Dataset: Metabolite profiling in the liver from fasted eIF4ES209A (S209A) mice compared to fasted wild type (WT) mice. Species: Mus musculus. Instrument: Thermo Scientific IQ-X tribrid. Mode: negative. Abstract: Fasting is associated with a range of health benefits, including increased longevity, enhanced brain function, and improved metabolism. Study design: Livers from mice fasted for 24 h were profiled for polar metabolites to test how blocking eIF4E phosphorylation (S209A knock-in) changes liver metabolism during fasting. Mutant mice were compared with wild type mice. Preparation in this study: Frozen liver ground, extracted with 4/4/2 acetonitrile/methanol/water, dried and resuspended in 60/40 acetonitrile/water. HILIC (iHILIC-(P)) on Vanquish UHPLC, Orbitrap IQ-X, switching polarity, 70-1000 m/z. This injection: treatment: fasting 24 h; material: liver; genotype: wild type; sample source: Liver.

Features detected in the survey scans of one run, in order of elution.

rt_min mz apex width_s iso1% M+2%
1.48 197.155 2.2e5 4 - -
1.48 225.149 2.2e5 4 - -
1.48 371.244 2.2e5 4 - -
1.48 185.155 2.1e5 4 - -
1.48 76.970 2.1e5 6 - -
1.48 485.327 2.0e5 4 - -
1.48 122.025 2.0e5 4 - -
1.48 469.296 2.0e5 4 - -
1.48 167.108 2.0e5 6 - -
1.48 283.191 1.9e5 6 - -
1.48 335.223 1.9e5 6 - -
1.48 215.129 1.8e5 4 - -
1.48 443.281 1.8e5 6 - -
1.48 355.249 1.6e5 6 - -
1.48 229.108 1.6e5 4 - -
1.48 329.249 1.5e5 4 - -
1.48 87.009 1.4e5 51 - -
1.48 323.223 1.4e5 6 - -
1.48 229.144 1.4e5 4 - -
1.48 78.959 1.4e5 10 - -
1.48 251.202 1.3e5 6 - -
1.48 351.218 1.3e5 6 - -
1.48 105.019 1.3e5 7 - -
1.48 325.202 1.3e5 4 - -
1.48 441.301 1.2e5 6 - -
1.48 195.051 1.2e5 9 - -
1.48 293.139 1.2e5 4 - -
1.48 109.942 1.2e5 7 - -
1.48 111.020 1.1e5 7 - -
1.48 100.986 1.1e5 6 - -
1.48 195.139 1.0e5 7 - -
1.48 309.171 9.9e4 10 - -
1.48 167.058 9.8e4 6 - -
1.48 359.207 9.6e4 9 - -
1.48 331.191 7.5e4 6 - -
1.48 345.228 7.2e4 19 - -
1.48 445.295 7.1e4 12 - -
1.48 113.024 6.8e4 46 - -
1.48 238.128 6.8e4 15 - -
1.48 339.217 5.8e4 17 - -
1.50 223.028 2.2e5 7 - -
1.50 257.176 2.2e5 10 - -
1.50 295.228 2.1e5 6 - -
1.50 227.129 2.0e5 7 - -
1.50 156.115 1.8e5 6 - -
1.50 554.315 1.7e5 7 - -
1.50 222.913 1.3e5 6 - -
1.50 88.988 1.3e5 10 - -
1.50 123.902 1.3e5 10 - -
1.50 237.150 1.2e5 7 - -
1.50 239.129 1.2e5 9 - -
1.50 280.059 1.1e5 9 - -
1.50 662.330 1.1e5 7 - -
1.50 153.092 1.0e5 6 - -
1.50 457.296 9.7e4 10 - -
1.50 241.217 9.5e4 7 - -
1.50 241.144 9.0e4 10 - -
1.50 369.264 9.0e4 6 - -
1.50 316.122 9.0e4 6 - -
1.50 299.186 7.8e4 10 - -
1.50 285.171 7.5e4 7 - -
1.50 293.176 7.4e4 10 - -
1.50 135.030 7.1e4 13 - -
1.50 643.318 6.5e4 12 - -
1.50 225.186 6.2e4 6 - -
1.50 339.254 6.0e4 12 - -
1.50 207.139 5.7e4 6 - -
1.53 221.155 2.2e5 7 - -
1.53 894.584 1.5e5 7 41 -
1.53 890.555 1.5e5 7 - -
1.53 804.554 1.4e5 7 54 -
1.53 631.348 1.3e5 7 - -
1.53 864.539 1.2e5 7 54 -
1.53 91.040 8.7e4 9 - -
1.53 301.157 7.2e4 6 - -
1.53 223.134 7.1e4 7 - -
1.53 333.207 6.4e4 7 - -
1.53 140.072 5.9e4 9 - -
1.53 719.465 5.7e4 7 - -
1.53 267.160 5.1e4 9 - -
1.53 235.170 4.3e4 10 - -
1.53 357.228 4.2e4 9 - -
1.55 870.584 1.9e5 9 50 -
1.55 846.584 1.7e5 7 - -
1.55 298.275 1.5e5 6 - -
1.55 756.554 1.3e5 9 38 -
1.55 288.620 1.2e5 6 - -
1.55 353.233 1.1e5 12 - -
1.55 259.155 1.1e5 6 - -
1.55 780.554 9.8e4 7 - -
1.55 459.260 8.8e4 7 - -
1.55 440.265 8.5e4 6 - -
1.55 721.480 6.6e4 9 - -
1.55 745.481 6.2e4 7 - -
1.55 722.486 5.6e4 7 - -
1.55 96.284 5.4e4 7 - -
1.55 746.487 5.1e4 7 - -
1.55 850.560 3.5e4 9 - -
1.58 187.097 1.9e5 9 - -
1.58 197.118 1.7e5 7 - -
